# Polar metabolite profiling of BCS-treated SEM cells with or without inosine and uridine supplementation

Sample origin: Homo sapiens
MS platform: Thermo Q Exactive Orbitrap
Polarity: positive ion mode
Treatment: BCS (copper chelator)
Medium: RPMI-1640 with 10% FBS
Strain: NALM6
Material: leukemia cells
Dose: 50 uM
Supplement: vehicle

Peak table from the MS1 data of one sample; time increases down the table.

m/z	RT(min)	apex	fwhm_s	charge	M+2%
176.092	8.63	4.2e5	13	-	-
630.083	8.63	4.1e5	17	-	-
691.137	8.63	2.6e5	10	-	-
308.070	8.63	1.8e5	10	-	-
298.096	8.65	3.3e5	17	-	-
281.061	8.65	3.0e5	48	-	-
272.999	8.65	2.4e5	14	-	-
96.044	8.65	2.1e5	38	-	-
309.079	8.67	6.3e5	15	-	-
130.012	8.67	2.6e5	11	-	-
251.185	8.67	2.3e5	13	-	-
457.203	8.67	1.8e5	31	-	-
92.046	8.69	3.8e5	16	-	-
194.102	8.69	3.7e5	24	-	-
86.096	8.69	3.1e5	17	-	-
146.980	8.69	2.9e5	25	-	-
218.066	8.69	2.1e5	16	-	-
142.050	8.69	1.7e5	36	-	-
158.045	8.69	1.5e5	8	-	-
376.026	8.71	3.8e5	15	-	-
560.078	8.71	3.1e5	14	-	-
148.073	8.71	3.1e5	23	-	-
504.761	8.71	2.5e5	10	-	-
120.044	8.71	2.4e5	47	-	-
340.988	8.71	2.2e5	15	-	-
329.005	8.71	2.1e5	171	-	-
379.086	8.71	2.1e5	29	-	-
126.266	8.71	2.0e5	15	-	-
274.103	8.71	1.7e5	7	-	-
177.033	8.71	1.6e5	18	-	-
164.092	8.71	1.6e5	14	-	-
179.064	8.71	1.5e5	9	-	-
181.090	8.71	1.5e5	11	-	-
70.065	8.71	1.3e5	11	-	-
283.175	8.71	1.2e5	16	-	-
197.044	8.71	1.1e5	10	-	-
790.620	8.71	1.1e5	24	-	-
368.081	8.73	5.4e5	5	-	-
530.055	8.73	3.1e5	17	-	-
532.385	8.73	2.9e5	46	-	-
430.036	8.73	2.4e5	15	-	-
173.013	8.73	1.9e5	10	-	-
422.337	8.73	1.9e5	11	-	-
125.090	8.73	1.6e5	43	-	-
121.045	8.73	1.4e5	8	-	-
278.063	8.75	6.0e5	14	-	-
310.112	8.75	5.2e5	18	-	-
163.079	8.75	3.7e5	29	-	-
248.053	8.75	3.7e5	13	-	-
196.060	8.75	3.6e5	18	-	-
300.201	8.75	1.9e5	38	-	-
180.066	8.75	1.8e5	9	-	-
716.155	8.75	1.8e5	14	-	-
631.086	8.75	1.7e5	9	-	-
262.092	8.75	1.6e5	23	-	-
379.154	8.75	1.3e5	14	-	-
155.010	8.77	4.5e5	11	-	-
298.035	8.77	4.3e5	14	-	-
306.058	8.77	3.7e5	10	-	-
177.106	8.77	2.7e5	13	-	-
245.076	8.77	2.5e5	18	-	-
438.378	8.77	2.3e5	66	-	-
445.977	8.77	2.2e5	56	-	-
249.119	8.77	2.2e5	51	-	-
394.145	8.77	1.8e5	17	-	-
292.102	8.77	1.7e5	17	-	-
356.042	8.77	1.6e5	15	-	-
163.075	8.77	1.5e5	17	-	-
305.074	8.77	1.5e5	11	-	-
127.039	8.77	1.3e5	23	-	-
202.180	8.77	1.3e5	16	-	-
395.994	8.77	1.3e5	38	-	-
141.066	8.77	1.3e5	25	-	-
200.164	8.77	1.3e5	16	-	-
283.078	8.77	1.1e5	7	-	-
149.060	8.77	1.1e5	10	-	-
214.047	8.79	3.1e5	16	-	-
190.071	8.79	2.2e5	62	-	-
356.086	8.79	2.0e5	13	-	-
649.093	8.79	1.7e5	17	-	-
234.097	8.79	1.4e5	11	-	-
479.075	8.79	1.2e5	11	-	-
371.021	8.79	1.2e5	11	-	-
254.108	8.79	8.5e4	10	-	-
190.047	8.81	6.8e5	11	-	-
677.080	8.81	2.5e5	11	-	-
126.055	8.81	2.5e5	78	-	-
311.068	8.81	2.3e5	13	-	-
147.070	8.81	2.2e5	18	-	-
746.568	8.81	1.2e5	7	-	-
400.305	8.81	1.2e5	8	-	-
378.150	8.82	7.8e5	20	-	-
367.016	8.82	5.5e5	13	-	-
154.050	8.82	2.2e5	40	-	-
620.435	8.82	2.0e5	89	-	-
131.118	8.82	1.9e5	41	-	-
263.002	8.82	1.8e5	29	-	-
758.567	8.82	1.6e5	14	-	-
113.071	8.82	1.4e5	15	-	-
174.128	8.82	1.2e5	8	-	-
329.061	8.84	7.0e5	20	-	-
478.084	8.84	5.1e5	22	-	-
409.076	8.84	4.2e5	20	-	-
250.998	8.84	3.6e5	17	-	-
172.072	8.84	2.8e5	36	-	-
353.020	8.84	2.5e5	13	-	-
448.047	8.84	2.1e5	16	-	-
364.073	8.84	1.1e5	15	-	-
393.082	8.84	9.9e4	13	-	-
184.090	8.86	2.8e5	15	-	-
261.071	8.86	2.3e5	15	-	-
193.159	8.86	2.1e5	25	-	-
256.175	8.86	1.7e5	17	-	-
195.076	8.86	1.2e5	8	-	-
194.998	8.86	1.2e5	7	-	-
464.092	8.86	1.1e5	12	-	-
584.145	8.88	9.3e5	17	-	-
454.119	8.88	7.0e5	18	1	-
357.038	8.88	5.1e5	16	-	-
336.139	8.88	4.9e5	14	-	-
279.071	8.88	3.9e5	23	-	-
380.167	8.88	2.9e5	40	-	-
321.045	8.88	2.8e5	18	-	-
375.002	8.88	2.2e5	14	-	-
569.146	8.88	1.4e5	8	-	-
459.071	8.90	8.9e5	35	1	-
339.069	8.90	8.3e5	15	1	-
261.060	8.90	4.4e5	20	-	-
130.057	8.90	2.3e5	8	-	-
130.091	8.90	2.1e5	8	-	-
327.008	8.90	2.1e5	161	-	-
184.054	8.90	1.7e5	16	-	-
150.027	8.90	1.5e5	205	-	-
309.129	8.90	1.4e5	16	-	-
570.457	8.90	1.4e5	21	-	-
210.977	8.90	1.4e5	11	-	-
542.136	8.90	1.2e5	7	-	-
219.057	8.90	1.2e5	8	-	-
182.081	8.90	1.0e5	6	-	-
275.134	8.92	7.3e5	13	-	-
463.088	8.92	5.1e5	22	-	-
475.048	8.92	1.8e5	6	-	-
256.094	8.92	1.7e5	45	-	-
375.040	8.92	1.4e5	12	-	-
384.295	8.92	1.2e5	17	-	-
763.599	8.92	1.2e5	15	-	-
246.061	8.92	1.1e5	8	-	-
205.082	8.94	9.0e5	13	-	-
365.121	8.94	7.4e5	21	1	-
276.118	8.94	6.3e5	28	-	-
301.053	8.94	3.9e5	42	-	-
184.142	8.94	2.8e5	9	-	-
415.008	8.94	1.5e5	15	-	-
379.020	8.94	1.5e5	9	-	-
504.092	8.94	1.4e5	5	-	-
426.123	8.94	1.3e5	18	-	-
415.080	8.94	1.3e5	18	-	-
188.055	8.94	1.1e5	14	-	-
302.086	8.96	6.0e5	14	-	-
148.013	8.96	4.0e5	26	-	-
270.102	8.96	2.6e5	168	-	-
331.065	8.96	2.3e5	28	-	-
468.077	8.96	1.6e5	9	-	-
134.117	8.96	1.5e5	48	-	-
415.097	8.96	1.4e5	9	-	-
462.092	8.96	1.3e5	16	-	-
216.086	8.98	5.6e5	6	-	-
394.078	8.98	4.3e5	32	-	-
130.045	8.98	3.5e5	27	-	-
585.148	8.98	1.9e5	24	-	-
209.154	8.98	1.3e5	6	-	-
190.082	8.98	1.2e5	13	-	-
138.019	8.98	1.1e5	10	-	-
313.143	9.00	5.0e5	255	-	-
131.162	9.00	2.7e5	111	-	-
383.038	9.00	2.4e5	17	-	-
123.100	9.00	1.9e5	73	-	-
491.032	9.00	1.6e5	13	-	-
436.108	9.00	1.4e5	22	-	-
378.070	9.00	1.1e5	20	-	-
258.037	9.00	1.1e5	12	-	-
217.082	9.00	9.9e4	14	-	-
335.058	9.02	3.7e5	26	-	-
350.088	9.02	3.0e5	15	-	-
298.039	9.02	3.0e5	14	-	-
166.062	9.02	2.5e5	20	-	-
450.018	9.02	2.3e5	30	-	-
490.176	9.02	2.0e5	13	-	-
342.043	9.02	1.7e5	24	-	-
535.181	9.02	1.6e5	7	-	-
134.081	9.02	1.1e5	10	-	-
277.199	9.02	1.1e5	13	-	-
329.048	9.02	1.0e5	6	-	-
337.040	9.04	4.3e5	18	-	-
97.028	9.04	3.0e5	10	-	-
238.092	9.04	2.1e5	43	-	-
708.488	9.04	1.7e5	30	-	-
312.114	9.04	1.5e5	76	-	-
138.055	9.05	3.1e5	21	-	-
321.064	9.05	2.5e5	41	-	-
243.050	9.05	2.2e5	46	-	-
316.062	9.05	2.2e5	14	-	-
602.156	9.05	1.6e5	25	-	-
428.139	9.05	1.5e5	31	-	-
526.432	9.05	1.5e5	12	-	-
170.096	9.05	1.4e5	10	-	-
123.092	9.05	1.3e5	29	-	-
277.150	9.07	2.6e5	18	-	-
273.119	9.07	2.0e5	14	-	-
323.060	9.07	1.8e5	39	-	-
91.054	9.07	1.4e5	16	-	-
375.091	9.07	1.4e5	9	-	-
150.112	9.07	9.4e4	7	-	-
461.358	9.09	7.9e5	347	1	-
84.056	9.09	2.4e5	26	-	-
179.064	9.09	1.1e5	18	-	-
615.153	9.11	5.2e5	13	1	-
457.303	9.11	3.7e5	65	-	-
423.127	9.11	3.6e5	18	-	-
199.144	9.11	1.5e5	51	-	-
234.077	9.11	1.4e5	7	-	-
965.098	9.11	1.4e5	12	-	-
295.211	9.11	1.3e5	14	-	-
422.337	9.11	1.2e5	13	-	-
302.098	9.11	1.2e5	5	-	-
260.053	9.13	5.5e5	15	-	-
204.087	9.13	5.1e5	21	-	-
412.089	9.13	2.0e5	33	-	-
163.075	9.13	2.0e5	65	-	-
207.061	9.13	1.8e5	44	-	-
384.093	9.13	1.7e5	6	-	-
114.066	9.13	1.7e5	29	-	-
151.096	9.13	1.6e5	108	-	-
360.150	9.13	1.5e5	13	-	-
350.326	9.13	8.9e4	10	-	-
324.058	9.15	4.4e5	14	-	-
721.505	9.15	2.9e5	149	-	-
212.164	9.15	2.6e5	274	-	-
308.097	9.15	1.9e5	44	-	-
218.066	9.15	1.8e5	35	-	-
680.478	9.15	1.6e5	116	-	-
121.069	9.15	1.6e5	33	-	-
200.164	9.15	1.5e5	75	-	-
630.069	9.15	1.3e5	8	-	-
127.039	9.15	1.2e5	8	-	-
354.336	9.17	3.5e5	5	-	-
762.593	9.17	3.0e5	77	-	-
229.199	9.17	3.0e5	193	-	-
460.203	9.17	2.4e5	64	-	-
72.044	9.17	2.4e5	25	-	-
412.389	9.17	2.0e5	289	-	-
703.573	9.17	1.9e5	48	-	-
267.083	9.17	1.6e5	5	-	-
184.057	9.17	1.4e5	8	-	-
415.082	9.17	1.4e5	14	-	-
112.050	9.17	1.3e5	13	-	-
213.087	9.17	1.1e5	6	-	-
184.008	9.19	3.8e5	20	-	-
298.078	9.19	2.2e5	12	-	-
442.118	9.19	2.1e5	71	-	-
732.552	9.19	1.9e5	72	-	-
146.165	9.19	1.8e5	44	-	-
225.080	9.19	1.7e5	38	-	-
410.373	9.19	1.6e5	27	-	-
281.139	9.19	1.5e5	164	-	-
782.567	9.19	1.3e5	24	-	-
280.162	9.19	1.2e5	24	-	-
445.383	9.19	1.2e5	13	-	-
417.044	9.19	1.2e5	10	-	-
400.305	9.19	1.0e5	13	-	-
255.064	9.21	6.8e5	13	-	-
325.076	9.21	5.9e5	27	-	-
166.078	9.21	5.1e5	12	-	-
365.105	9.21	4.6e5	20	-	-
735.571	9.21	1.8e5	36	-	-
722.508	9.21	1.6e5	142	-	-
208.169	9.21	1.5e5	103	-	-
158.154	9.23	6.4e5	252	-	-
757.087	9.23	4.1e5	13	-	-
287.087	9.23	3.2e5	17	-	-
323.108	9.23	2.9e5	16	-	-
167.068	9.23	2.9e5	21	-	-
366.072	9.23	2.5e5	20	-	-
166.081	9.23	2.3e5	12	-	-
521.068	9.23	1.9e5	12	-	-
811.602	9.23	1.8e5	59	1	-
182.081	9.23	1.4e5	56	-	-
292.102	9.23	1.3e5	9	-	-
184.090	9.23	1.3e5	8	-	-
71.939	9.23	1.3e5	117	-	-
387.010	9.23	1.2e5	8	-	-
185.056	9.23	1.2e5	8	-	-
420.319	9.23	1.1e5	6	-	-
173.056	9.25	3.9e5	46	-	-
348.069	9.25	3.5e5	29	-	-
424.089	9.25	3.5e5	13	-	-
403.305	9.25	2.9e5	106	-	-
144.029	9.25	1.7e5	29	-	-
283.078	9.25	1.6e5	110	-	-
347.097	9.25	1.5e5	7	-	-
392.118	9.25	1.4e5	29	-	-
394.352	9.25	1.4e5	30	-	-
256.175	9.25	1.3e5	150	-	-
166.086	9.25	1.3e5	12	-	-
265.103	9.25	1.2e5	59	-	-
91.054	9.25	1.2e5	161	-	-
146.045	9.27	4.6e5	31	-	-
490.140	9.27	2.4e5	22	-	-
514.120	9.27	2.4e5	21	-	-
361.116	9.27	2.3e5	25	-	-
398.095	9.27	2.2e5	14	-	-
418.119	9.27	2.1e5	15	-	-
188.092	9.27	1.9e5	102	-	-
124.039	9.27	1.3e5	35	-	-
451.050	9.27	1.3e5	14	-	-
270.060	9.27	1.2e5	14	-	-
697.100	9.28	9.2e5	10	1	-
307.065	9.28	5.9e5	66	-	-
339.345	9.28	5.7e5	216	-	-
301.066	9.28	5.2e5	17	-	-
734.568	9.28	3.2e5	61	-	-
178.071	9.28	3.2e5	47	-	-
187.071	9.28	3.1e5	16	-	-
472.129	9.28	2.9e5	30	-	-
155.045	9.28	2.7e5	106	-	-
175.043	9.28	2.6e5	23	-	-
426.124	9.28	1.3e5	63	-	-
182.045	9.28	1.3e5	15	-	-
291.068	9.28	1.2e5	14	-	-
172.024	9.28	1.1e5	13	-	-
371.035	9.30	9.8e5	14	-	-
156.029	9.30	7.2e5	38	-	-
233.065	9.30	5.5e5	16	-	-
235.092	9.30	5.3e5	17	-	-
97.028	9.30	3.4e5	28	-	-
215.016	9.30	3.2e5	15	-	-
160.060	9.30	3.1e5	83	-	-
306.082	9.30	2.9e5	20	-	-
381.042	9.30	2.9e5	16	-	-
132.029	9.30	2.7e5	16	-	-
90.091	9.30	2.6e5	109	-	-
128.071	9.30	2.1e5	72	-	-
320.081	9.30	2.1e5	18	-	-
231.069	9.30	1.9e5	42	-	-
344.156	9.30	1.9e5	13	-	-
189.051	9.30	1.6e5	9	-	-
184.087	9.30	1.1e5	8	-	-
284.097	9.30	1.1e5	13	-	-
96.044	9.30	1.0e5	6	-	-
122.081	9.32	4.4e5	168	-	-
266.087	9.32	4.2e5	47	-	-
215.055	9.32	3.5e5	15	-	-
451.119	9.32	3.0e5	17	-	-
176.055	9.32	1.7e5	32	-	-
255.008	9.32	1.4e5	14	-	-
159.029	9.32	1.3e5	7	-	-
100.039	9.32	1.3e5	34	-	-
719.082	9.32	1.1e5	8	-	-
241.031	9.34	5.3e5	13	-	-
787.602	9.34	3.3e5	83	-	-
164.008	9.34	2.6e5	23	-	-
235.056	9.34	2.6e5	21	-	-
215.066	9.34	2.6e5	22	-	-
216.050	9.34	2.2e5	25	-	-
211.045	9.34	2.0e5	10	-	-
285.071	9.34	2.0e5	13	-	-
299.171	9.34	2.0e5	56	-	-
190.107	9.34	1.7e5	122	-	-
147.092	9.34	1.7e5	157	-	-
349.135	9.34	1.6e5	10	-	-
198.149	9.34	1.5e5	191	-	-
433.039	9.34	1.5e5	9	-	-
277.055	9.34	1.4e5	25	-	-
193.159	9.34	1.4e5	146	-	-
193.034	9.34	1.3e5	6	-	-
329.048	9.34	1.2e5	10	-	-
248.076	9.36	9.7e5	15	-	-
291.082	9.36	9.1e5	16	-	-
350.071	9.36	6.1e5	63	-	-
228.071	9.36	5.8e5	14	-	-
292.113	9.36	4.2e5	21	-	-
157.013	9.36	2.9e5	17	-	-
407.095	9.36	2.8e5	16	-	-
245.065	9.36	2.5e5	38	-	-
446.094	9.36	2.4e5	21	-	-
234.061	9.36	2.3e5	20	-	-
175.024	9.36	2.3e5	15	-	-
249.000	9.36	2.1e5	16	-	-
663.453	9.36	2.0e5	102	-	-
214.082	9.38	8.2e5	13	-	-
319.063	9.38	4.6e5	48	-	-
249.045	9.38	4.2e5	13	-	-
352.320	9.38	3.3e5	155	-	-
390.063	9.38	2.3e5	21	-	-
214.180	9.38	2.2e5	151	-	-
375.090	9.38	2.0e5	35	-	-
198.185	9.38	1.8e5	153	-	-
427.087	9.38	1.4e5	13	-	-
171.040	9.38	1.3e5	33	-	-
85.048	9.38	1.2e5	8	-	-
